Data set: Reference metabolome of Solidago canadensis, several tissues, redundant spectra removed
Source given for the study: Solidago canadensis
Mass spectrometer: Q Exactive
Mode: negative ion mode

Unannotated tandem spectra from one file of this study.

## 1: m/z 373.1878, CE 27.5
strong (>30%): 59.0126
medium (5-30%): 71.0127 89.0233 101.0235 161.0449 331.1768
weak (<5%): 85.0284 113.0236

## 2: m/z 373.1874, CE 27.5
strong (>30%): 59.0126
medium (5-30%): 71.0127 73.0284 101.0235
weak (<5%): 113.0235

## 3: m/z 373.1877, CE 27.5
strong (>30%): 59.0127
medium (5-30%): 71.0127 73.0284 89.0234 101.0235 113.0236 331.1770
weak (<5%): 83.0128 85.0285 161.0451

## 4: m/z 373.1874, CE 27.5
strong (>30%): 59.0126
medium (5-30%): 71.0127 73.0283 101.0234

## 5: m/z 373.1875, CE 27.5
strong (>30%): 59.0126
medium (5-30%): 71.0127

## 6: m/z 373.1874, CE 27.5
strong (>30%): 59.0127
medium (5-30%): 71.0127

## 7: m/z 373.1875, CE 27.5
strong (>30%): 59.0126
weak (<5%): 71.0127

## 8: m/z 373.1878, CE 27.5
strong (>30%): 59.0126
medium (5-30%): 151.0395

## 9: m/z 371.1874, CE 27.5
strong (>30%): 97.0285 123.0808 287.1295 327.1972 371.1872
medium (5-30%): 71.0491 109.0287 111.0443 175.0762 189.0917 259.1345 261.1503 283.2073 288.1335
weak (<5%): 121.0651 133.1016 247.0975 299.1306 328.2008

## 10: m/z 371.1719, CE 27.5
strong (>30%): 59.0126
medium (5-30%): 71.0127
weak (<5%): 167.0343 371.1728

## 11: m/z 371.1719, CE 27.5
strong (>30%): 59.0126
medium (5-30%): 71.0127 73.0284 78.9580 83.0127 89.0234 96.9686 101.0235 113.0237 149.0965 233.0950 234.0984

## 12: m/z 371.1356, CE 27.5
strong (>30%): 59.0127 71.0127 89.0234 121.0288 371.1360
medium (5-30%): 72.9921 75.0078 85.0283 87.0079 101.0235 113.0235 119.0342 249.0616
weak (<5%): 95.0129 99.0078 191.0560

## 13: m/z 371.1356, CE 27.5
strong (>30%): 59.0126 71.0127 89.0234 101.0235 121.0287 371.1370
medium (5-30%): 72.9920 75.0077 85.0284 87.0078 93.0336 99.0078 113.0236 119.0342 173.0452 191.0559 197.0455 249.0623
weak (<5%): 83.0129 95.0130 179.0559

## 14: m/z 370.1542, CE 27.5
strong (>30%): 78.9580 96.9687 233.0950
medium (5-30%): 59.0125 70.0988 109.0400 234.0980
weak (<5%): 136.0509

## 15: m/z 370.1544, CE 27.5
strong (>30%): 78.9579 96.9687 233.0950
medium (5-30%): 109.0399 234.0982
weak (<5%): 136.0510

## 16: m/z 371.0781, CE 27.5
strong (>30%): 121.0288
medium (5-30%): 179.0347 371.0780
weak (<5%): 122.0322

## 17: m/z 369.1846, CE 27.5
strong (>30%): 59.0127 70.9945
medium (5-30%): 71.0127 121.0286 182.0124 183.0114 213.1498 279.0006

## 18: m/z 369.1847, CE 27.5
strong (>30%): 59.0126
medium (5-30%): 61.9871 71.0126 76.8925 85.0285 161.0236 264.1159 331.1923

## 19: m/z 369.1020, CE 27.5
strong (>30%): 223.0435 239.0750
medium (5-30%): 59.0127 160.0159 175.0399 194.0041 208.0199 209.0278 224.0501 240.0781 265.0910 327.0912

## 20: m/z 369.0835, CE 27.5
strong (>30%): 93.0336 191.0558
medium (5-30%): 59.0127 67.0178 85.0284 87.0077 109.0287 111.0442 119.0494 123.0444 133.0288 151.0394 173.0451 177.0189 192.0592 195.0296 369.0821
weak (<5%): 71.0127 108.0207

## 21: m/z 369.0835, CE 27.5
strong (>30%): 93.0336 191.0558
medium (5-30%): 59.0127 67.0178 85.0284 87.0077 109.0287 111.0442 119.0494 123.0444 133.0288 151.0394 173.0451 177.0189 192.0592 195.0296 369.0821
weak (<5%): 71.0127 108.0207

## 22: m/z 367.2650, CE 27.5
strong (>30%): 149.0967 205.1599 367.2650
medium (5-30%): 133.0652
weak (<5%): 150.1000

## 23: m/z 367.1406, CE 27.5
strong (>30%): 148.0524 163.0760
medium (5-30%): 149.0557 163.0398
weak (<5%): 59.0127 164.0793

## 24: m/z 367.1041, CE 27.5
strong (>30%): 93.0335 173.0450 367.1040
medium (5-30%): 59.0126 60.9919 67.0177 69.0334 71.0127 87.0077 111.0443 134.0366 191.0559 193.0501

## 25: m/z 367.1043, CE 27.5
strong (>30%): 191.0558
medium (5-30%): 85.0284 93.0336
weak (<5%): 192.0591

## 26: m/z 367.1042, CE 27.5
strong (>30%): 173.0451
medium (5-30%): 59.0127 93.0336 134.0367 191.0559 193.0504
weak (<5%): 67.0178 111.0443 137.0239 155.0344 367.1052

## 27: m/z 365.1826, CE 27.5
strong (>30%): 59.0127
medium (5-30%): 72.9920 75.0076 78.9579 135.0293
weak (<5%): 96.9688

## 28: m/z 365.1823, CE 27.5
strong (>30%): 59.0126
medium (5-30%): 321.2074
weak (<5%): 145.0291

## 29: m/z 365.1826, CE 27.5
strong (>30%): 59.0127

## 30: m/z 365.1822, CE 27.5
strong (>30%): 59.0126 71.0127 89.0234 101.0235 113.0235 161.0450 365.1823
medium (5-30%): 73.0283 83.0128 85.0284 87.0077 99.0078 119.0342 143.0343 145.0289 179.0558 203.0194 203.1288
weak (<5%): 55.0177 57.0334 58.0048 69.0335 72.9920 95.0129 131.0341 159.0295

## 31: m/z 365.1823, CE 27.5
strong (>30%): 59.0126
medium (5-30%): 145.0290 321.2074

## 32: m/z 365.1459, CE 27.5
strong (>30%): 57.0334 59.0126 99.0442 101.0235 221.1031
medium (5-30%): 71.0127 85.0284 87.0078 113.0236 119.0495 125.0237 145.0289 161.0452 163.0395 365.1447
weak (<5%): 73.0284 89.0232 263.1144

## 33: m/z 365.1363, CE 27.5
strong (>30%): 59.0127 161.0716 189.0668 305.1151
medium (5-30%): 71.0127 73.0284 87.0078 111.0079 121.0288 160.0637 175.0873 187.0872 201.1030 203.0826 203.1180 229.0984 277.1195 306.1179
weak (<5%): 141.0190 145.0764 365.1385

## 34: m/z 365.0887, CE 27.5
strong (>30%): 101.0599 119.0495 163.0396
medium (5-30%): 59.0126 69.0334 71.0128 85.0283 87.0077 89.0233 97.0284 113.0235 161.0719 189.0667 201.0404 229.0978 305.1156
weak (<5%): 101.0238 111.0080 121.0286 141.0188 145.0289 263.0777

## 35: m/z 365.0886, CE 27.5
strong (>30%): 59.0126 101.0600 119.0495 163.0396 201.0404
medium (5-30%): 69.0334 71.0127 85.0285 87.0079 89.0235 93.0337 111.0080 120.0530 121.0286 141.0188 145.0287 161.0717 189.0668 191.0556 192.0596 229.0984 305.1154
weak (<5%): 97.0287 109.0284 160.0637 164.0428 203.1171

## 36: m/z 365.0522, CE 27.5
strong (>30%): 315.0157 347.0416
medium (5-30%): 59.0126 65.0021 69.0335 95.0129 99.0078 107.0128 109.9999 111.0079 115.0756 123.0081 135.0444 139.0032 141.0188 149.0238 151.0032 161.0240 165.9900 166.9983 171.0448 178.9984 179.0348 187.0399 194.9933 199.0400 203.0196 215.0347 227.0351 243.0300 271.0251 287.0205 316.0206 329.0307 348.0449 365.0503

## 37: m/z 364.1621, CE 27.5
strong (>30%): 59.0127

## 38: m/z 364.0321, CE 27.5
strong (>30%): 61.9872 151.0031 161.0239 301.0361
medium (5-30%): 59.0127 107.0130 121.0287 133.0289 135.0446 178.9983 179.0345 302.0403 346.0642
weak (<5%): 65.0020 83.0126

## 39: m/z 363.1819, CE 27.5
strong (>30%): 149.0965 363.1821
medium (5-30%): 151.1123 257.1923 319.1921
weak (<5%): 59.0126 83.0491 109.0652 133.0653 135.0808 147.0807 320.1959 327.2174

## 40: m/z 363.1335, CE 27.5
strong (>30%): 78.9579 96.9686 233.0950
medium (5-30%): 70.0351 234.0986 363.1344
weak (<5%): 249.0890
